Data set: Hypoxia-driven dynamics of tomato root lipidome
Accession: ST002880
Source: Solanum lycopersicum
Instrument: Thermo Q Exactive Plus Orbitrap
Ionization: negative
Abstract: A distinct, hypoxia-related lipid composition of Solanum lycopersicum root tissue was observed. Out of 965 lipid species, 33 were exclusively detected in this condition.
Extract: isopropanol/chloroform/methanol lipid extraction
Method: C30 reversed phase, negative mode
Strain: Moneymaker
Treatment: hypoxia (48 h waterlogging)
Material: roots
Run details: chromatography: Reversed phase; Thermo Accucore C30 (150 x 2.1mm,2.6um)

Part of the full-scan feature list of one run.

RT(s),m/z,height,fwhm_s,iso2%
61,236.092,1.6e5,8,-
61,565.192,1.5e5,13,-
61,259.119,1.5e5,11,-
61,343.213,1.4e5,18,-
61,489.144,1.4e5,6,-
61,337.166,1.4e5,5,-
61,231.087,1.4e5,10,-
61,435.188,1.4e5,10,-
61,299.186,1.4e5,8,-
61,345.155,1.3e5,18,-
61,259.155,1.3e5,6,-
61,179.070,1.2e5,11,-
61,153.055,1.2e5,6,-
61,311.150,1.2e5,10,-
61,233.103,1.2e5,10,-
61,247.118,1.1e5,10,-
61,341.161,1.1e5,6,-
61,503.213,1.0e5,11,-
61,267.124,9.9e4,8,-
61,303.181,9.6e4,8,-
61,115.039,8.9e4,10,-
63,115.075,6.4e5,10,-
63,227.128,4.3e5,11,-
63,241.144,4.0e5,13,-
63,229.144,3.9e5,10,-
63,152.034,3.2e5,8,-
63,181.086,2.7e5,8,-
63,185.117,2.3e5,8,-
63,217.144,2.1e5,8,-
63,285.171,1.8e5,14,-
63,231.160,1.7e5,13,-
63,325.166,1.4e5,11,-
63,311.187,1.2e5,11,-
63,197.118,8.6e4,6,-
64,243.160,2.4e5,13,-
64,135.029,2.4e5,11,-
64,199.133,1.6e5,13,-
64,166.050,1.3e5,10,-
64,199.076,1.2e5,6,-
64,209.154,9.3e4,11,-
66,213.149,1.5e5,11,-
66,421.208,1.4e5,8,-
66,271.098,1.1e5,6,-
66,423.164,9.6e4,10,-
67,438.098,6.8e5,11,-
67,193.086,4.8e5,13,-
67,393.101,2.6e5,6,-
67,392.093,2.5e5,8,-
67,381.153,1.4e5,11,-
67,101.059,1.0e5,14,-
67,239.060,8.1e4,10,-
69,427.986,7.1e5,5,-
69,425.990,6.6e5,5,-
69,220.146,5.7e5,13,-
69,414.076,5.0e5,5,-
69,333.136,5.0e5,6,-
69,399.202,3.8e5,6,-
69,413.079,3.2e5,5,-
69,271.191,2.8e5,6,-
69,387.286,2.8e5,5,-
69,355.213,2.3e5,11,-
69,257.176,2.1e5,11,-
69,313.238,1.9e5,8,-
69,209.118,1.8e5,8,-
69,256.192,1.8e5,10,-
69,285.207,1.8e5,11,-
69,357.228,1.7e5,10,-
69,269.176,1.7e5,14,-
69,318.192,1.4e5,6,-
69,211.133,1.3e5,10,-
69,225.149,1.2e5,6,-
69,245.176,1.2e5,10,-
69,223.170,9.4e4,10,-
71,136.890,6.1e5,10,-
71,193.815,5.6e5,5,-
71,122.897,5.3e5,8,-
71,153.867,4.9e5,10,-
71,329.152,3.4e5,8,-
71,155.864,3.3e5,8,-
71,201.149,3.1e5,8,-
71,135.893,2.9e5,10,-
71,194.081,2.9e5,8,-
71,454.017,2.8e5,8,-
71,456.014,2.5e5,6,-
71,169.862,2.3e5,10,-
71,195.138,2.0e5,8,-
71,242.082,1.5e5,6,-
71,283.203,1.4e5,10,-
71,295.191,1.3e5,11,-
71,215.165,1.2e5,8,-
71,281.176,1.2e5,13,-
71,132.899,1.2e5,13,-
71,137.891,1.1e5,10,-
72,255.160,7.0e5,8,-
72,255.822,5.8e5,8,-
72,321.814,5.3e5,6,-
72,369.153,5.2e5,18,-
72,319.817,5.1e5,6,-
72,160.841,4.4e5,6,-
72,303.973,4.0e5,6,-
72,162.838,3.6e5,6,-
72,237.149,2.9e5,10,-
72,291.137,2.8e5,6,-
72,305.970,2.5e5,6,-
72,239.067,2.3e5,6,-
72,441.177,1.9e5,6,-
72,259.816,1.8e5,6,-
72,215.084,1.7e5,6,-
72,169.833,1.5e5,8,-
72,428.070,1.4e5,10,-
72,249.149,1.4e5,10,-
72,171.860,1.2e5,8,-
72,363.202,1.1e5,8,-
72,157.862,1.0e5,6,-
72,164.835,9.4e4,6,-
72,521.314,9.3e4,8,-
72,243.032,7.5e4,6,-
74,205.839,7.0e5,8,-
74,165.836,6.8e5,8,-
74,163.839,6.8e5,10,-
74,207.836,6.6e5,8,-
74,554.169,6.2e5,6,-
74,257.819,4.9e5,8,-
74,179.891,4.1e5,11,-
74,334.165,3.1e5,6,-
74,209.833,2.0e5,6,-
74,509.164,2.0e5,6,-
74,167.833,1.7e5,6,-
74,293.870,1.5e5,13,-
74,688.370,1.4e5,6,-
74,539.110,9.2e4,23,-
75,163.896,3.5e5,10,-
75,170.832,3.0e5,11,-
75,215.868,2.7e5,6,-
75,168.835,2.1e5,11,-
75,172.829,1.6e5,8,-
75,217.865,1.5e5,8,-
75,314.766,1.4e5,6,-
75,312.769,1.4e5,6,-
75,132.867,1.2e5,8,-
75,173.868,1.1e5,10,-
75,165.893,1.0e5,8,-
75,112.988,9.2e4,18,-
75,190.858,7.6e4,8,-
77,134.920,9.7e4,18,-
80,117.935,3.8e5,14,-
80,394.079,3.1e5,16,13
80,277.144,7.5e4,16,-
82,421.226,3.1e5,11,-
82,305.048,1.3e5,19,-
83,113.925,5.5e5,16,-
85,302.046,6.6e5,18,-
85,173.925,6.5e5,13,-
85,350.046,3.9e5,18,-
85,531.303,2.8e5,10,-
85,365.073,1.9e5,11,-
85,353.200,1.6e5,8,-
85,454.130,1.0e5,21,-
85,112.946,8.1e4,22,-
85,286.051,8.1e4,13,-
87,410.071,1.3e5,11,-
87,258.057,1.0e5,16,-
88,142.928,6.4e5,23,-
88,257.049,4.5e5,18,-
88,265.284,7.6e4,6,-
90,131.914,4.9e5,29,-
92,297.171,1.0e5,25,-
92,397.227,9.2e4,6,-
92,115.915,8.9e4,19,-
92,148.938,8.4e4,24,-
93,359.208,1.2e5,21,-
93,171.102,1.1e5,14,-
93,295.228,1.1e5,26,-
95,688.374,3.5e5,8,-
95,587.366,1.9e5,6,-
95,393.104,1.6e5,6,-
95,442.107,1.2e5,6,-
95,441.109,9.7e4,8,-
98,562.315,2.2e5,35,-
100,100.924,5.9e5,32,-
100,134.893,4.9e5,6,-
100,163.024,2.9e5,15,-
100,279.163,1.1e5,13,-
101,131.914,5.9e5,22,-
101,117.918,4.9e5,31,-
101,114.933,4.1e5,62,-
101,130.928,3.0e5,94,-
101,474.262,2.7e5,26,-
101,309.174,2.5e5,10,-
101,271.064,1.8e5,19,-
101,102.930,1.2e5,39,-
101,115.959,1.1e5,17,-
101,144.978,1.0e5,17,-
101,144.916,1.0e5,47,-
101,112.980,9.7e4,9,-
101,158.990,9.4e4,47,-
103,133.922,5.9e5,71,-
103,233.154,5.5e5,23,-
103,117.935,4.9e5,47,-
103,160.917,3.5e5,23,-
